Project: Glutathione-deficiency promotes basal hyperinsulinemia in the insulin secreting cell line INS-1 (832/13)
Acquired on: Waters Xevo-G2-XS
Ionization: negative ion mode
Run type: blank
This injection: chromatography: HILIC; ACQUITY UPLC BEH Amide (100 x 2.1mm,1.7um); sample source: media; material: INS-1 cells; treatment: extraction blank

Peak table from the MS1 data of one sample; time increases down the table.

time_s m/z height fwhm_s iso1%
157 429.115 2.8e3 6 -
157 135.030 8.0e3 5 -
157 685.525 7.1e3 5 48
157 208.935 3.4e3 11 -
157 659.512 3.2e3 6 42
158 497.165 2.2e4 4 26
158 140.046 1.6e4 4 -
158 159.844 8.1e3 48 -
158 161.841 7.7e3 49 -
158 519.148 5.4e3 5 33
158 139.043 5.4e3 2 -
159 309.089 1.1e4 5 -
159 424.104 4.1e3 4 -
159 292.206 4.7e3 8 -
159 423.102 4.1e3 4 -
160 416.072 1.5e4 4 -
160 415.070 1.1e4 4 -
160 313.237 8.8e3 3 18
160 249.125 5.0e3 2 -
160 417.069 4.8e3 4 -
160 176.842 4.2e3 29 -
160 356.093 3.4e3 41 -
160 414.066 4.3e3 3 -
160 458.073 3.0e3 6 -
160 277.936 2.9e3 4 -
160 252.940 7.4e3 30 -
160 178.841 6.2e3 44 -
160 418.070 4.9e3 4 -
160 346.932 3.5e3 5 -
160 291.203 3.2e3 8 -
160 562.045 3.0e3 6 -
160 148.076 2.9e3 7 -
161 234.929 5.4e3 15 -
161 166.834 3.6e3 21 -
161 498.288 3.7e4 3 25
161 192.065 4.8e3 8 -
161 254.937 3.0e3 4 -
162 530.323 5.7e3 3 -
162 254.940 3.1e3 12 -
162 483.153 4.1e3 3 -
